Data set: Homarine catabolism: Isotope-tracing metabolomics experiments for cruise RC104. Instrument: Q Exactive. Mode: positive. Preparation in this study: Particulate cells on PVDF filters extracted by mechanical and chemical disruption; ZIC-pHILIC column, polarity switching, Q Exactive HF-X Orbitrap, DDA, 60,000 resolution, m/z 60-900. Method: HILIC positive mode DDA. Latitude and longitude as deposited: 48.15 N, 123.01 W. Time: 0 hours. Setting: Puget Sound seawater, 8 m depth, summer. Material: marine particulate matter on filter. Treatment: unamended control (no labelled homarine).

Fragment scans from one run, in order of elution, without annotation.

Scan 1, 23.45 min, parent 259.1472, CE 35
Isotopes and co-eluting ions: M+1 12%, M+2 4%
[
254.015 <9%>,
253.979 <25%>,
236.005 <55%>,
235.992 <40%>,
235.971 <20%>,
230.999 <14%>,
230.944 <12%>,
230.932 <12%>,
220.251 <25%>,
216.108 <11%>,
212.989 <100%>,
212.976 <49%>,
210.235 <9%>,
209.968 <27%>,
194.978 <12%>,
191.957 <10%>,
157.920 <8%>,
155.889 <10%>,
117.007 <9%>,
96.127 <8%>,
86.070 <9%>,
79.869 <9%>
]

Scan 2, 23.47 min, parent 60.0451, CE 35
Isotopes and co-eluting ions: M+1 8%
[
60.081 <1%>,
60.045 <100%>
]

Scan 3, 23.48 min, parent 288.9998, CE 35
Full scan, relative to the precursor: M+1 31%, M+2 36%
[
262.946 <36%>,
248.287 <24%>,
240.254 <24%>,
237.771 <23%>,
218.955 <41%>,
218.768 <100%>,
162.069 <25%>,
128.954 <28%>,
127.089 <26%>,
95.992 <25%>
]

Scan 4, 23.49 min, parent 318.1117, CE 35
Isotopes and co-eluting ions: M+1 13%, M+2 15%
[
318.112 <7%>,
315.243 <3%>,
313.107 <100%>,
295.096 <70%>,
294.937 <8%>,
292.923 <4%>,
290.090 <71%>,
288.074 <16%>,
286.059 <4%>,
272.079 <20%>,
272.045 <12%>,
270.064 <19%>,
268.946 <5%>,
268.049 <9%>,
254.033 <22%>,
248.044 <42%>,
232.736 <2%>,
230.033 <12%>,
224.945 <2%>,
219.017 <6%>,
201.007 <4%>,
158.922 <2%>,
128.056 <4%>,
79.994 <2%>
]

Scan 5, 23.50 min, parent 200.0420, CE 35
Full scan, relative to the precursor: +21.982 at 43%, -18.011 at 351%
[
200.042 <11%>,
194.986 <42%>,
177.026 <100%>,
177.018 <15%>,
176.989 <25%>,
176.980 <57%>,
176.026 <9%>,
168.987 <15%>,
159.016 <39%>,
154.010 <54%>,
152.974 <10%>,
152.023 <9%>,
150.976 <49%>,
141.000 <8%>,
136.000 <41%>,
135.992 <16%>,
134.999 <14%>,
134.964 <8%>,
132.966 <22%>,
105.128 <7%>,
91.017 <7%>,
75.963 <7%>,
66.893 <8%>,
57.068 <7%>
]

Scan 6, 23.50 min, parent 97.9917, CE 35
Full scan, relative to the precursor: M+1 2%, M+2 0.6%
[
56.966 <100%>
]

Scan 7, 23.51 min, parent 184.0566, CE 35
[
179.070 <8%>,
179.051 <30%>,
179.024 <50%>,
178.934 <8%>,
178.023 <6%>,
174.925 <6%>,
161.059 <26%>,
161.041 <100%>,
161.013 <23%>,
160.923 <7%>,
160.013 <11%>,
159.062 <5%>,
158.833 <6%>,
156.008 <92%>,
155.007 <38%>,
143.049 <11%>,
143.030 <36%>,
137.997 <82%>,
136.996 <32%>,
136.045 <32%>,
135.061 <59%>,
120.014 <6%>,
119.995 <6%>,
118.035 <40%>,
117.051 <68%>,
100.025 <14%>,
89.059 <5%>,
75.947 <6%>
]

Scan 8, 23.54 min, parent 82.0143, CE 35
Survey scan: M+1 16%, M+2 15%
[
82.014 <4%>,
80.035 <27%>,
77.009 <4%>,
71.030 <100%>,
62.025 <4%>,
58.999 <3%>,
56.966 <3%>
]

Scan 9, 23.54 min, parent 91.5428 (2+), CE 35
[
181.768 <37%>,
179.404 <37%>,
143.622 <38%>,
141.736 <39%>,
119.873 <37%>,
118.035 <69%>,
100.367 <39%>,
100.025 <98%>,
89.040 <44%>,
82.980 <41%>,
82.672 <41%>,
80.035 <100%>,
78.536 <38%>,
73.392 <44%>,
73.085 <52%>,
69.452 <37%>,
59.653 <35%>,
52.019 <65%>
]

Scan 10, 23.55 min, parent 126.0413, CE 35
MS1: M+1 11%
[
121.036 <46%>,
121.015 <100%>,
120.033 <71%>,
120.014 <21%>,
119.036 <60%>,
103.026 <74%>,
102.022 <80%>,
101.025 <89%>,
100.025 <10%>,
85.051 <30%>,
57.062 <12%>
]

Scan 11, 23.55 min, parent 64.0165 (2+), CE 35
[
123.680 <100%>,
122.960 <86%>,
120.944 <75%>,
116.374 <98%>,
88.688 <84%>,
62.014 <72%>,
55.747 <88%>,
53.554 <74%>,
51.228 <75%>
]

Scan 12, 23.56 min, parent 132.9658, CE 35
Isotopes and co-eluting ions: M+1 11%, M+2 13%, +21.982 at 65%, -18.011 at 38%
[
132.966 <57%>,
106.837 <54%>,
105.070 <60%>,
98.724 <63%>,
72.081 <100%>,
60.655 <58%>,
60.424 <52%>,
51.154 <53%>
]

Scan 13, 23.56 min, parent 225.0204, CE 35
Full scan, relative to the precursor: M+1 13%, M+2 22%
[
215.019 <20%>,
208.181 <8%>,
202.021 <4%>,
199.041 <8%>,
198.971 <10%>,
198.962 <4%>,
198.933 <3%>,
182.881 <2%>,
181.031 <6%>,
180.960 <8%>,
179.005 <6%>,
176.025 <100%>,
175.992 <7%>,
158.015 <71%>,
157.982 <4%>,
153.009 <65%>,
134.999 <62%>,
96.081 <11%>,
70.066 <3%>
]

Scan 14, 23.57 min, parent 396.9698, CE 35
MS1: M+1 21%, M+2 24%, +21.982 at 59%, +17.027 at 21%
[
386.337 <39%>,
370.899 <100%>,
326.886 <62%>,
293.097 <32%>,
291.007 <25%>,
232.993 <27%>,
218.883 <31%>,
214.015 <26%>,
192.990 <35%>,
182.195 <29%>,
72.877 <39%>
]

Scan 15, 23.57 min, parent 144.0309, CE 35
[
123.090 <51%>,
121.027 <51%>,
109.116 <52%>,
103.120 <53%>,
94.125 <50%>,
88.076 <100%>,
72.081 <59%>,
60.962 <53%>,
60.008 <45%>
]

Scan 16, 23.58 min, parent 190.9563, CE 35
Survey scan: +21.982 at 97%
[
190.956 <100%>,
189.062 <3%>,
172.032 <3%>,
113.052 <4%>,
54.948 <3%>
]

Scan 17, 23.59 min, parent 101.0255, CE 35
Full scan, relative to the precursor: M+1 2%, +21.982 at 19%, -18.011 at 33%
[
101.026 <49%>,
89.045 <11%>,
84.045 <11%>,
74.905 <11%>,
60.045 <12%>,
59.962 <27%>,
59.061 <100%>,
56.050 <27%>,
51.021 <12%>
]

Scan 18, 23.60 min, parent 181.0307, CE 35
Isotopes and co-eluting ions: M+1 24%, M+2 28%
[
181.031 <2%>,
176.025 <48%>,
158.015 <30%>,
153.009 <100%>,
134.999 <81%>,
116.989 <3%>
]

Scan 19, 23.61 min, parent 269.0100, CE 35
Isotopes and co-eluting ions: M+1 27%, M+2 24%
[
218.053 <16%>,
218.040 <21%>,
202.921 <9%>,
199.041 <19%>,
198.961 <6%>,
194.132 <6%>,
181.030 <17%>,
176.025 <58%>,
175.806 <7%>,
158.015 <29%>,
153.009 <32%>,
144.927 <8%>,
134.999 <21%>,
128.954 <100%>,
87.065 <7%>,
67.984 <7%>,
59.977 <6%>
]

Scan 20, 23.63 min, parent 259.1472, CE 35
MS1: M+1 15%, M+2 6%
[
254.015 <16%>,
238.152 <18%>,
236.004 <34%>,
235.992 <62%>,
235.971 <34%>,
234.175 <16%>,
220.245 <54%>,
214.936 <14%>,
212.988 <100%>,
212.976 <75%>,
209.967 <37%>,
200.860 <18%>,
188.897 <19%>,
127.073 <19%>,
96.931 <19%>,
79.959 <17%>,
71.986 <16%>,
61.068 <15%>,
57.078 <17%>
]

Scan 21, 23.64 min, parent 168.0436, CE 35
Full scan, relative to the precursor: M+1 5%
[
168.044 <6%>,
163.038 <36%>,
158.857 <3%>,
152.871 <2%>,
145.028 <100%>,
144.031 <2%>,
143.048 <2%>,
140.022 <19%>,
127.017 <2%>,
126.078 <5%>,
122.012 <33%>,
121.015 <3%>,
120.033 <75%>,
104.001 <5%>,
102.022 <81%>,
101.064 <2%>,
101.026 <4%>,
100.025 <4%>,
84.012 <8%>,
78.023 <4%>,
67.035 <2%>,
60.012 <2%>
]

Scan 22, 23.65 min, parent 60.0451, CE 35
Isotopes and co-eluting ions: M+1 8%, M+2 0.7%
[
60.045 <100%>
]

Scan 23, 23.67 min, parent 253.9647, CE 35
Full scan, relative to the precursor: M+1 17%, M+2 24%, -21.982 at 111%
[
253.964 <10%>,
248.946 <12%>,
230.949 <100%>,
227.938 <8%>,
212.938 <94%>,
205.229 <5%>,
190.831 <4%>,
187.068 <4%>,
128.954 <35%>,
102.099 <4%>,
70.885 <4%>,
61.928 <4%>
]

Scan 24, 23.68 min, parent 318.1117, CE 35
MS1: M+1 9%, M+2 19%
[
318.112 <4%>,
313.106 <100%>,
303.945 <3%>,
301.998 <5%>,
295.096 <67%>,
294.936 <3%>,
293.079 <4%>,
292.923 <30%>,
290.090 <74%>,
288.075 <17%>,
286.059 <6%>,
272.080 <18%>,
272.043 <15%>,
271.804 <3%>,
270.065 <21%>,
268.049 <9%>,
254.033 <25%>,
252.930 <3%>,
248.044 <41%>,
230.033 <12%>,
219.018 <11%>,
205.014 <3%>,
201.007 <6%>,
146.066 <4%>,
128.954 <4%>,
128.056 <4%>,
67.018 <3%>
]

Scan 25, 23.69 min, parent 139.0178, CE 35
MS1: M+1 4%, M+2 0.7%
[
134.012 <82%>,
116.002 <48%>,
106.027 <16%>,
97.992 <39%>,
91.953 <16%>,
83.867 <17%>,
69.980 <18%>,
56.966 <100%>
]

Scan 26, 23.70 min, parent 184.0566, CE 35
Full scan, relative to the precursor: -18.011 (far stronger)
[
179.051 <33%>,
179.024 <21%>,
178.934 <19%>,
161.059 <20%>,
161.041 <100%>,
161.013 <16%>,
160.924 <10%>,
156.008 <66%>,
155.007 <19%>,
152.199 <7%>,
143.048 <16%>,
143.030 <26%>,
138.043 <8%>,
137.997 <49%>,
136.996 <17%>,
136.046 <46%>,
135.061 <49%>,
120.015 <7%>,
118.035 <36%>,
117.051 <58%>,
100.025 <20%>
]

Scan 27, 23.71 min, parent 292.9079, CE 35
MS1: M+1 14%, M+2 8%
[
292.908 <24%>,
226.936 <11%>,
128.954 <100%>
]

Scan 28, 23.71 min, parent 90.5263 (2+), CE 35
[
173.113 <4%>,
104.348 <3%>,
101.635 <3%>,
88.024 <7%>,
87.596 <3%>,
86.707 <3%>,
85.521 <5%>,
79.019 <16%>,
76.516 <15%>,
73.085 <7%>,
72.081 <100%>,
70.066 <6%>,
67.511 <17%>,
60.034 <4%>,
59.899 <3%>,
56.966 <44%>,
51.638 <3%>,
50.505 <3%>
]

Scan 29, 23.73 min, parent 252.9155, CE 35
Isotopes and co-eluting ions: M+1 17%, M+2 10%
[
226.936 <24%>,
128.954 <100%>
]

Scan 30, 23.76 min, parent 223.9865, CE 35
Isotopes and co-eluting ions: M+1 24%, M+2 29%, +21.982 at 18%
[
201.020 <31%>,
197.974 <100%>,
179.963 <25%>,
178.023 <17%>,
178.005 <71%>,
176.026 <12%>,
174.991 <96%>,
174.844 <12%>,
156.981 <38%>,
140.105 <10%>,
134.999 <31%>,
73.038 <9%>,
53.039 <12%>
]
